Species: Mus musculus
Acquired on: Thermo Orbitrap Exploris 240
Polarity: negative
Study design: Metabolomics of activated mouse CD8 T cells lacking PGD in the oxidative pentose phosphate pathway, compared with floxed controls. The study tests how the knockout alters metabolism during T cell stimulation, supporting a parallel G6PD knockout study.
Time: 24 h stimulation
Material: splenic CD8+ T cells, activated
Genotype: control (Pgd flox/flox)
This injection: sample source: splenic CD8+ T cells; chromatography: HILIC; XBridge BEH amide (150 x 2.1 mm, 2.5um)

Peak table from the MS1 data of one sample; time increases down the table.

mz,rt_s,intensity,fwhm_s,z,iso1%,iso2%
146.967,416,2.7e5,24,-,-,-
382.485,416,1.9e5,16,-,-,-
435.488,416,1.4e5,23,-,-,-
489.491,416,1.3e5,26,-,-,-
517.990,416,1.3e5,19,1,29,49
231.953,416,1.3e5,33,-,-,-
437.485,416,1.2e5,22,-,-,-
498.325,416,1.1e5,16,-,-,-
233.950,416,9.1e4,29,-,-,-
274.483,416,8.1e4,23,-,-,-
695.999,416,7.1e4,12,-,-,-
227.693,416,6.8e4,19,-,-,-
598.493,416,6.4e4,13,1,55,33
413.979,416,6.4e4,22,-,-,-
514.994,416,6.0e4,14,-,-,-
196.973,416,4.7e4,28,-,-,-
182.944,416,4.6e4,17,-,-,-
359.977,416,4.2e4,19,-,-,-
194.976,416,3.8e4,21,-,-,-
594.499,416,3.7e4,17,-,-,-
246.983,417,7.2e5,27,-,-,-
356.982,417,6.7e5,17,-,-,-
409.985,417,3.7e5,23,-,-,-
305.977,417,2.9e5,26,-,-,-
358.978,417,2.5e5,20,-,-,-
332.479,417,1.8e5,21,-,-,-
300.984,417,1.7e5,22,-,-,-
353.986,417,1.7e5,13,-,-,-
498.990,417,1.5e5,10,-,-,-
381.486,417,1.4e5,17,-,-,-
490.489,417,1.4e5,22,-,-,-
410.983,417,1.2e5,19,-,-,-
458.995,417,9.4e4,22,1,43,-
491.488,417,9.0e4,22,-,-,-
190.054,417,8.9e4,10,-,-,-
513.995,417,8.0e4,16,-,-,-
434.490,417,8.0e4,21,-,-,-
695.333,417,7.7e4,13,-,-,-
229.956,417,7.6e4,39,-,-,-
385.480,417,7.2e4,20,-,-,-
597.495,417,7.1e4,13,-,-,-
176.039,417,7.1e4,15,-,-,-
496.993,417,6.8e4,10,1,29,-
333.477,417,6.5e4,12,-,-,-
487.493,417,6.0e4,22,-,-,-
307.974,417,5.7e4,23,-,-,-
595.498,417,5.7e4,12,-,-,-
141.973,417,5.2e4,21,-,-,-
427.653,417,5.0e4,9,-,-,-
428.318,417,4.9e4,7,-,-,-
330.482,418,7.6e5,19,-,-,-
250.977,418,7.6e5,27,-,-,-
354.984,418,6.1e5,22,-,-,-
462.989,418,5.8e5,26,1,32,71
199.970,418,5.5e5,30,-,-,-
331.480,418,4.6e5,17,-,-,-
355.983,418,4.5e5,17,-,-,-
299.986,418,4.4e5,22,-,-,-
327.486,418,4.3e5,19,-,-,-
460.992,418,3.9e5,27,1,44,-
407.988,418,2.9e5,21,-,-,-
357.980,418,2.6e5,17,-,-,-
383.483,418,2.0e5,12,-,-,-
276.480,418,1.5e5,20,-,-,-
499.656,418,1.5e5,12,-,-,-
384.482,418,1.5e5,15,-,-,-
202.079,418,1.4e5,15,1,13,-
275.481,418,1.4e5,21,-,-,-
146.028,418,1.3e5,10,-,-,-
838.007,418,1.3e5,11,1,44,46
500.321,418,1.2e5,7,-,-,-
497.659,418,1.2e5,11,1,19,-
694.667,418,9.8e4,17,1,26,65
326.487,418,9.4e4,17,-,-,-
500.987,418,7.8e4,11,-,-,-
405.991,418,7.7e4,29,-,-,-
596.496,418,7.6e4,14,-,-,-
438.484,418,7.3e4,22,-,-,-
492.486,418,7.1e4,21,1,45,-
836.675,418,6.3e4,22,3,103,-
480.656,418,6.2e4,6,-,-,-
568.995,418,5.9e4,10,-,-,-
360.975,418,5.5e4,21,-,-,-
544.491,418,5.3e4,14,-,-,-
496.327,418,5.0e4,11,-,-,-
143.970,418,4.9e4,20,-,-,-
542.493,418,4.6e4,19,-,-,-
468.980,418,4.4e4,29,-,-,-
697.330,418,4.4e4,10,-,-,-
278.477,418,4.3e4,17,-,-,-
571.991,418,4.1e4,11,-,-,-
479.991,418,4.0e4,6,-,-,-
201.967,418,3.8e4,22,-,-,-
481.322,418,3.6e4,23,-,-,-
330.980,418,3.6e4,13,-,-,-
91.967,419,5.4e5,35,-,-,-
178.950,419,5.0e5,35,-,-,-
252.974,419,2.3e5,27,-,-,-
466.983,419,1.6e5,26,-,-,-
408.986,419,1.6e5,19,-,-,-
352.987,419,1.4e5,22,-,-,-
436.487,419,1.4e5,22,-,-,-
277.478,419,1.0e5,17,-,-,-
694.002,419,7.3e4,11,1,25,-
838.673,419,5.8e4,13,3,100,-
380.487,419,5.4e4,12,-,-,-
249.978,419,4.8e4,17,-,-,-
543.492,419,4.7e4,29,-,-,-
409.319,419,4.5e4,12,-,-,-
541.495,419,4.4e4,12,-,-,-
692.670,419,4.0e4,17,-,-,-
623.997,419,4.0e4,15,-,-,-
433.491,419,3.9e4,17,-,-,-
545.490,419,3.9e4,15,-,-,-
426.987,419,3.8e4,12,-,-,-
166.018,420,1.7e5,11,-,-,-
515.992,420,1.5e5,23,1,47,-
836.010,420,1.0e5,13,-,-,-
70.947,420,8.5e4,10,-,-,-
693.336,420,6.6e4,13,-,-,-
406.989,420,4.9e4,14,-,-,-
481.987,420,4.8e4,4,-,-,-
412.980,420,4.5e4,15,-,-,-
501.653,420,4.3e4,10,-,-,-
526.166,421,6.7e5,21,1,26,4
128.035,421,5.4e5,17,1,3,-
117.019,421,1.5e5,18,-,-,-
152.002,424,5.5e5,9,-,-,-
134.865,424,5.0e5,6,-,-,-
92.928,424,4.7e5,51,-,-,-
70.948,424,7.3e4,6,-,-,-
121.030,426,3.2e5,8,-,-,-
134.895,426,3.0e5,6,-,-,-
141.017,426,2.3e5,5,-,-,-
136.040,426,5.0e4,13,-,-,-
125.900,427,5.0e5,5,-,-,-
169.834,427,2.7e5,5,-,-,-
170.833,427,1.7e5,5,-,-,-
103.040,427,1.4e5,16,-,-,-
171.832,427,1.1e5,4,-,-,-
202.929,427,6.4e4,24,-,-,-
94.925,428,4.4e5,22,-,-,-
562.142,428,2.0e5,12,-,-,-
148.028,428,1.5e5,6,-,-,-
129.056,428,8.7e4,76,-,-,-
164.840,428,8.0e4,6,-,-,-
162.843,428,7.0e4,6,-,-,-
252.037,428,6.7e4,16,-,-,-
108.902,428,4.9e4,10,-,-,-
198.954,428,3.8e4,21,-,-,-
98.025,430,6.6e5,5,-,-,-
174.828,430,5.7e5,5,-,-,-
216.981,430,5.3e5,10,1,6,3
136.892,430,5.1e5,8,-,-,-
94.981,430,4.8e5,5,-,-,-
112.052,430,4.4e5,5,-,-,-
208.935,430,4.2e5,17,-,-,-
197.808,430,3.7e5,7,-,-,-
255.233,430,3.4e5,46,-,-,-
195.811,430,2.9e5,7,-,-,-
136.863,430,2.9e5,21,-,-,-
241.120,430,2.7e5,7,1,7,-
279.039,430,1.9e5,12,1,14,29
210.932,430,1.8e5,14,-,-,-
199.805,430,1.6e5,7,-,-,-
224.006,430,1.6e5,7,-,-,-
135.895,430,1.6e5,7,-,-,-
173.829,430,1.5e5,7,-,-,-
208.062,430,1.3e5,10,1,7,-
223.029,430,1.3e5,7,-,-,-
217.021,430,1.3e5,20,-,-,-
115.077,430,1.2e5,34,-,-,-
152.884,430,1.1e5,5,-,-,-
330.919,430,1.1e5,8,-,-,-
283.264,430,1.1e5,49,1,18,-
150.887,430,1.0e5,5,-,-,-
247.032,430,9.3e4,18,-,-,-
183.007,430,8.7e4,8,-,-,-
312.908,430,8.5e4,7,-,-,-
210.842,430,7.9e4,5,-,-,-
143.108,430,7.3e4,39,-,-,-
276.978,430,6.7e4,5,-,-,-
194.046,430,6.7e4,7,-,-,-
212.033,430,6.6e4,14,-,-,-
228.028,430,6.1e4,22,-,-,-
144.030,430,5.9e4,8,-,-,-
162.839,430,5.8e4,7,-,-,-
300.040,430,5.3e4,8,-,-,-
160.842,430,4.8e4,7,-,-,-
108.979,430,4.3e4,8,-,-,-
137.892,430,3.9e4,7,-,-,-
332.916,430,3.7e4,6,-,-,-
277.096,430,3.7e4,5,-,-,-
141.017,432,7.3e5,7,-,-,-
122.976,432,2.6e5,22,-,-,-
171.139,432,2.0e5,38,-,-,-
250.982,432,1.7e5,20,-,-,-
127.897,432,1.6e5,56,-,-,-
252.979,432,6.5e4,23,-,-,-
238.049,432,3.7e4,10,-,-,-
157.123,433,1.2e5,40,-,-,-
129.092,433,4.7e4,40,-,-,-
144.067,433,3.8e4,14,-,-,-
98.025,435,7.3e5,5,1,3,-
131.010,435,1.4e5,15,-,-,-
243.062,435,3.9e4,12,-,-,-
112.052,437,7.3e5,12,1,2,-
94.981,437,6.5e5,12,-,-,-
199.170,437,1.5e5,39,-,-,-
131.035,437,1.3e5,23,-,-,-
129.019,439,6.3e4,12,-,-,-
98.025,440,6.1e5,8,-,-,-
113.025,440,1.5e5,20,1,11,5
139.985,440,1.1e5,15,-,-,-
161.046,440,6.0e4,23,-,-,-
157.872,442,4.2e4,18,-,-,-
168.836,444,7.7e5,12,-,-,-
223.798,444,5.1e5,18,1,2,-
221.801,444,3.4e5,17,-,-,-
265.075,444,2.4e5,37,1,7,10
119.017,444,2.3e5,46,-,-,-
155.002,444,2.1e5,30,-,-,-
155.874,444,8.2e4,24,-,-,-
429.628,444,4.7e4,34,2,49,-
198.892,444,4.6e4,20,-,-,-
207.051,444,4.3e4,23,-,-,-
156.991,444,3.7e4,26,-,-,-
94.981,445,7.3e5,30,-,-,-
174.828,445,4.0e5,9,-,-,-
217.003,445,1.1e5,21,1,5,-
147.947,445,1.1e5,24,-,-,-
116.973,445,9.5e4,19,-,-,-
281.055,445,9.3e4,16,1,10,33
114.936,445,9.2e4,22,-,-,-
227.202,445,8.3e4,42,-,-,-
179.038,445,7.5e4,36,-,-,-
247.843,445,6.2e4,14,-,-,-
245.845,445,5.6e4,14,-,-,-
185.155,445,4.8e4,41,-,-,-
246.898,445,4.3e4,19,-,-,-
149.945,445,4.1e4,26,-,-,-
301.052,445,4.0e4,40,-,-,-
172.958,447,2.2e5,54,-,-,-
234.976,447,1.0e5,27,-,-,-
176.826,447,8.6e4,20,-,-,-
245.078,447,8.4e4,14,1,10,-
180.926,447,7.2e4,21,-,-,-
173.831,447,5.8e4,20,-,-,-
201.025,447,4.8e4,23,-,-,-
171.834,447,4.6e4,18,-,-,-
119.035,448,1.5e5,27,-,-,-
240.970,448,1.3e5,22,-,-,-
177.040,448,1.2e5,47,-,-,-
99.006,448,1.1e5,24,-,-,-
188.939,448,8.4e4,17,-,-,-
76.970,448,7.7e4,34,-,-,-
129.019,448,7.2e4,28,-,-,-
85.029,448,7.0e4,36,-,-,-
244.965,448,5.0e4,18,-,-,-
228.932,448,3.8e4,14,-,-,-
196.994,450,9.4e4,53,-,-,-
242.967,450,6.7e4,25,-,-,-
74.962,450,4.9e4,17,-,-,-
256.236,450,4.9e4,49,-,-,-
154.947,450,4.3e4,37,-,-,-
223.798,451,6.2e5,16,-,-,-
225.796,451,3.2e5,33,-,-,-
194.906,451,2.7e5,26,-,-,-
71.014,451,9.5e4,17,-,-,-
227.793,451,6.5e4,27,-,-,-
241.217,451,3.8e4,43,-,-,-
221.801,453,4.2e5,22,-,-,-
89.022,453,1.8e5,12,-,-,-
89.018,453,4.1e4,22,-,-,-
641.091,453,3.8e4,39,-,-,-
239.060,453,3.7e4,24,-,-,-
121.030,454,4.6e5,60,1,6,-
193.013,454,1.9e5,6,-,-,-
236.977,454,4.1e4,15,-,-,-
348.128,454,4.1e4,16,-,-,-
214.833,456,3.6e5,32,-,-,-
73.030,456,1.2e5,26,-,-,-
324.086,456,9.9e4,21,1,14,39
154.963,456,3.9e4,16,-,-,-
214.995,457,3.1e5,13,1,4,32
174.829,457,2.5e5,7,-,-,-
169.834,457,1.9e5,6,-,-,-
272.954,457,9.2e4,12,-,-,-
195.010,457,8.4e4,10,-,-,-
351.056,457,7.3e4,10,-,-,-
274.951,457,5.7e4,10,-,-,-
532.107,457,5.5e4,16,1,32,-
188.052,457,5.0e4,10,-,-,-
212.835,459,3.1e5,34,-,-,-
127.001,459,1.5e5,39,-,-,-
179.019,459,1.4e5,16,-,-,-
216.830,459,1.2e5,34,-,-,-
395.020,459,9.5e4,10,-,-,-
239.040,459,8.9e4,13,-,-,-
227.690,459,7.5e4,10,-,-,-
245.043,459,7.0e4,19,-,-,-
116.929,460,3.0e5,48,-,-,-
337.063,460,2.5e5,10,1,8,-
97.004,460,1.7e5,13,-,-,-
114.031,460,8.2e4,13,-,-,-
315.081,460,6.5e4,9,-,-,-
359.043,460,6.4e4,12,-,-,-
284.983,460,6.0e4,17,-,-,-
180.872,460,5.6e4,24,-,-,-
181.072,460,5.5e4,22,-,-,-
187.839,460,5.0e4,30,-,-,-
149.046,460,4.5e4,32,-,-,-
381.025,460,4.0e4,12,-,-,-
158.034,460,4.0e4,13,-,-,-
269.050,460,4.0e4,10,-,-,-
242.014,460,3.9e4,14,-,-,-
219.011,462,5.5e4,16,-,-,-
194.906,463,2.4e5,25,-,-,-
247.063,463,3.7e4,22,-,-,-
114.936,464,1.3e5,33,-,-,-
202.987,464,4.0e4,28,-,-,-
236.953,466,6.6e4,45,-,-,-
178.874,466,5.2e4,33,-,-,-
116.935,466,5.2e4,48,-,-,-
195.906,466,3.7e4,45,-,-,-
188.045,469,8.4e5,7,-,-,-
170.833,469,6.9e5,23,-,-,-
172.832,469,7.5e4,25,-,-,-
189.838,469,4.3e4,31,-,-,-
181.009,469,3.9e4,8,-,-,-
105.019,469,3.6e4,26,-,-,-
71.014,470,1.7e5,20,-,-,-
159.023,470,1.4e5,30,1,13,-
116.973,470,6.5e4,22,-,-,-
119.947,470,5.0e4,14,-,-,-
165.023,470,4.7e4,18,-,-,-
270.942,470,3.6e4,19,-,-,-
172.830,472,3.3e5,32,-,-,-
226.083,472,4.2e4,13,-,-,-
188.052,473,1.7e5,15,-,-,-
89.019,473,9.7e4,21,-,-,-
204.971,473,5.3e4,18,-,-,-
220.976,473,5.3e4,17,-,-,-
89.035,473,3.7e4,10,-,-,-
171.834,473,3.6e4,17,-,-,-
187.047,474,2.7e5,13,-,-,-
129.017,474,1.0e5,31,-,-,-
180.926,474,8.0e4,18,-,-,-
117.056,474,4.6e4,19,-,-,-
190.052,474,3.6e4,11,-,-,-
188.939,476,1.2e5,28,-,-,-
436.952,476,6.7e4,15,-,-,-
228.932,476,6.0e4,27,-,-,-
246.898,476,4.7e4,19,-,-,-
187.051,476,4.6e4,12,-,-,-
146.983,477,5.3e4,24,-,-,-
204.913,477,5.2e4,25,-,-,-
244.972,478,3.7e4,29,-,-,-
112.986,480,6.9e5,10,-,-,-
171.947,480,2.1e5,43,-,-,-
328.152,480,5.6e4,12,-,-,-
231.028,480,5.2e4,40,-,-,-
248.973,480,4.0e4,38,-,-,-
121.051,481,1.1e5,19,-,-,-
243.968,482,7.2e5,29,-,-,-
187.036,482,1.8e5,15,-,-,-
89.941,482,9.7e4,56,-,-,-
244.968,482,6.8e4,26,-,-,-
277.854,484,8.7e4,25,-,-,-
431.042,484,7.7e4,16,-,-,-
225.024,484,4.6e4,8,-,-,-
115.004,484,3.8e4,28,-,-,-
218.072,485,3.6e5,11,-,-,-
71.014,485,2.8e5,24,-,-,-
275.856,485,9.8e4,22,-,-,-
167.056,485,9.7e4,17,-,-,-
136.863,485,9.4e4,6,-,-,-
89.031,485,9.1e4,19,-,-,-
266.890,485,6.3e4,33,-,-,-
201.054,485,5.3e4,15,-,-,-
211.082,485,5.1e4,16,-,-,-
102.957,485,5.0e4,22,-,-,-
91.939,485,4.9e4,56,-,-,-
147.066,485,4.7e4,28,-,-,-
433.038,485,3.9e4,10,-,-,-
192.998,486,8.3e4,24,-,-,-
217.012,486,7.9e4,20,-,-,-
89.012,486,7.4e4,14,-,-,-
118.005,486,7.3e4,188,-,-,-
89.016,486,6.4e4,25,-,-,-
162.042,486,5.0e4,18,-,-,-
245.975,486,4.3e4,10,-,-,-
144.960,486,4.0e4,14,-,-,-
275.058,486,3.8e4,49,-,-,-
112.986,487,7.5e5,11,1,3,-
100.934,487,8.5e4,19,-,-,-
190.955,487,7.1e4,18,-,-,-
89.040,487,6.6e4,16,-,-,-
89.036,487,6.0e4,12,-,-,-
89.044,487,5.6e4,18,-,-,-
